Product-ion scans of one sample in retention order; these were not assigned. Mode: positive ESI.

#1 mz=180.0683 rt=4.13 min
95.0861  377
105.0332  1000
106.0411  309
123.0151  286
123.0408  263
135.0913  280
137.0250  314
139.0434  274
139.0606  326
145.0848  223
163.0951  171
164.1077  177
166.0662  503
171.0354  497
173.0523  149

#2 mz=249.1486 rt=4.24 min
85.0571  60
141.0968  82
157.0875  43
167.1353  44
173.0923  32
175.1131  67
181.1205  126
183.0990  76
197.0133  80
205.1573  35
209.0975  84
214.0497  47
233.1586  68
238.1068  99
247.1278  58
249.1450  1000

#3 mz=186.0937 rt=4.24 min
85.0646  18
91.0135  85
95.0786  91
97.0627  85
105.0350  74
132.9897  32
139.0704  175
155.1116  69
161.9926  35
163.1022  100
167.1091  98
167.1448  71
168.0991  72
169.0162  63
169.1051  126
169.1291  102
186.0898  1000

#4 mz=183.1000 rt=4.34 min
98.1331  16
123.1094  57
125.0579  70
137.1416  46
156.1447  54
159.9762  30
162.0039  40
165.0925  42
166.0958  46
183.1006  1000

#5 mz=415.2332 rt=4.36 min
89.0586  124
175.1151  102
183.0995  132
183.1382  134
186.1565  110
192.1161  102
199.1038  125
203.1353  110
217.1093  117
229.1287  125
233.0861  297
235.1229  146
259.0858  117
259.1026  105
261.1053  1000
262.1048  169
262.1227  175
295.1497  198
397.1855  134
413.2139  246
413.2501  234
415.2381  363

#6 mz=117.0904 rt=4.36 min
89.0588  212
117.0920  1000

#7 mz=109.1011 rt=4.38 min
91.0523  67
109.1019  1000

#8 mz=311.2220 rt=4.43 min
99.0402  138
99.0847  142
99.1050  129
127.0775  136
139.1108  171
155.1082  246
164.9743  129
173.1165  192
175.0430  125
178.1292  155
183.1050  150
189.1687  142
211.1436  123
222.9513  136
247.1915  134
273.1586  246
275.1911  223
276.2034  138
277.2139  184
293.2091  1000
295.1828  326
295.2292  223

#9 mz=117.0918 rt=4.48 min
116.1035  741
116.2352  48
117.0920  1000

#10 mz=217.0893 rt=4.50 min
105.0344  116
125.0949  67
141.0378  66
172.9571  68
177.0856  161
178.9995  44
179.0654  57
182.0797  52
191.0643  32
197.0111  124
201.1434  74
215.0290  48
217.0889  1000

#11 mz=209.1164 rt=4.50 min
99.0417  44
105.0391  123
135.1218  61
143.9789  45
149.0609  331
151.0632  45
155.1095  40
165.0931  44
166.1052  38
175.1284  53
175.1450  61
181.0922  20
191.1134  41
197.0155  52
209.1155  1000

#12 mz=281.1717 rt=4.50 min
85.0666  63
97.0393  35
115.0710  42
127.0766  35
142.1039  47
165.1678  35
171.1244  45
173.0575  45
177.1359  41
178.1259  37
179.0988  41
209.1867  49
213.1794  41
222.1579  37
226.9787  35
246.1152  43
247.2527  38
259.0852  44
263.1509  38
265.1696  42
279.1204  55
281.1705  1000

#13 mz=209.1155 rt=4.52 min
99.0708  85
105.0371  122
107.0790  60
123.1115  40
133.1035  18
149.0626  302
163.1439  60
167.1089  44
167.1402  35
175.1246  65
180.1474  71
183.1248  48
191.0951  57
191.1482  53
209.1136  1000

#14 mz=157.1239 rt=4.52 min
95.0540  87
97.0462  119
109.1085  145
110.1057  206
111.1205  219
121.1056  162
139.0830  303
139.1139  1000
140.1160  125

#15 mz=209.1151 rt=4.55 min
84.9590  106
93.0738  129
105.0341  188
113.9610  85
123.1294  78
133.0871  96
149.0575  1000
151.1157  78
155.0896  70
157.0953  90
162.0114  78
166.1118  91
167.1040  44
167.1406  75
177.0522  80
182.1580  83
191.0667  98
193.1422  56
207.0296  29
209.1172  623

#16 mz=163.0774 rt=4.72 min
101.1035  63
105.0046  28
105.0333  226
106.0360  30
163.0751  1000

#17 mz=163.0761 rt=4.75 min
105.0121  159
105.0349  1000

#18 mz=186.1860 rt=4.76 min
99.0738  25
101.0948  48
109.1032  73
115.0421  65
125.0685  53
126.1061  82
127.1074  66
128.9444  39
132.8413  21
145.1108  48
145.1293  139
155.0481  74
162.9804  51
167.1187  97
168.0401  43
169.0925  45
186.1886  1000

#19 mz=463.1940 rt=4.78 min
95.0477  27
149.0622  28
192.1754  30
217.0758  27
233.0534  26
233.0832  84
250.1392  29
261.1054  91
263.0605  37
301.1199  30
303.1181  26
307.1967  32
313.1096  30
343.1881  39
347.1117  74
348.1251  39
407.2144  29
430.3101  26
430.9221  26
461.1951  48
461.2648  90
463.1918  1000

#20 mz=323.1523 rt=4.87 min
99.0833  172
151.1118  38
165.0876  40
169.0476  81
170.0589  194
171.0666  67
178.9964  38
179.1136  36
209.0466  247
209.1640  36
210.0541  55
215.0305  42
243.1792  39
267.0784  41
278.1661  38
287.1066  42
295.0752  43
295.1566  1000
296.1579  205
321.1829  53
321.2093  44
323.1486  115

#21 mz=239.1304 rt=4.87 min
99.0868  58
105.0350  474
106.0426  54
117.0742  188
117.0891  291
123.0467  54
137.1435  73
140.0800  81
143.0701  68
163.0198  108
163.0755  1000
164.0748  93
181.0903  65
181.1457  74
192.1741  54
195.1571  40
197.0108  58
199.0820  41
203.1788  106
211.1993  45
237.1512  73
239.1280  360

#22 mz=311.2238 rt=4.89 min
79.0526  232
85.0620  428
113.0435  246
121.1053  250
149.0639  236
163.1360  236
183.1186  279
207.0961  325
219.1726  239
229.0684  275
251.1464  257
257.1772  232
269.1456  243
273.1979  236
275.1695  232
275.2078  529
293.1923  564
293.2150  1000
294.1837  275
294.2106  229
295.0729  229
295.1534  221

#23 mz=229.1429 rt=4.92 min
84.9606  83
95.0385  19
103.0785  66
109.1031  31
115.1363  31
121.1026  86
125.0994  95
131.0451  93
149.0624  178
173.0905  97
173.1275  103
175.1476  98
181.9489  61
193.1634  90
194.1572  97
210.1842  32
211.1424  78
211.1644  124
212.1026  90
229.1442  1000

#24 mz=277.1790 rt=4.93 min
94.0724  87
105.0327  106
107.0890  106
109.1040  68
121.0896  82
127.1090  96
147.1149  68
153.1321  101
155.1511  102
179.1525  118
183.1071  96
190.0979  84
209.0788  67
217.0791  106
221.1560  89
247.9494  96
257.0742  70
259.1736  79
261.2190  78
275.1470  137
275.2070  109
277.1805  1000

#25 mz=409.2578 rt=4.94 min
117.0870  46
126.0278  44
149.0603  71
154.9931  51
159.1263  51
226.1130  46
234.1529  43
235.1705  45
251.1668  48
260.1243  43
264.0863  46
267.1531  45
268.0516  46
270.1043  50
293.0371  47
293.1275  47
295.1307  57
307.1090  53
367.2065  49
407.1379  46
407.2181  53
409.2536  1000

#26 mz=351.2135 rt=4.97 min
105.0698  56
119.0854  63
137.1308  60
139.0711  58
149.0655  62
151.0681  53
153.1280  59
165.0481  58
165.1671  64
176.1151  70
181.0843  56
183.0982  142
189.1149  57
195.0795  53
223.1383  53
235.1966  53
291.1772  65
316.3116  63
335.1923  56
349.1495  83
349.1948  101
351.2084  1000

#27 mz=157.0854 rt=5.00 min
137.8166  135
139.0851  414
157.0849  1000

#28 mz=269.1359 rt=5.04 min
84.0445  52
106.0789  54
107.0843  55
125.0200  44
130.0635  50
151.1275  75
177.1093  37
178.1701  36
183.0978  41
198.0716  75
211.0679  78
233.1493  84
233.1890  37
249.1994  42
251.1540  44
251.2093  41
252.1364  37
252.2047  124
259.1201  42
267.1267  38
267.1559  124
269.1339  1000

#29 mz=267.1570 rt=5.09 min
97.0841  85
103.1429  95
137.0156  84
141.1012  95
149.1109  25
162.9763  76
165.1327  54
221.1508  66
240.1610  68
249.1294  74
267.1588  1000

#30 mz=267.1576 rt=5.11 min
92.0609  58
109.0695  46
121.0919  33
137.0835  79
153.0587  43
163.0642  41
165.0929  38
182.0921  26
189.1688  37
195.1375  103
202.2122  17
244.0673  40
251.1889  39
264.7568  22
265.2637  40
267.1559  1000

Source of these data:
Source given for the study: environmental samples
Acquired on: maXis
This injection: method: reverse phase C18, positive ESI, maXis II; material: soil swab near human cadaver; setting: semi-arid steppe facility; treatment: cadaver decomposition
Data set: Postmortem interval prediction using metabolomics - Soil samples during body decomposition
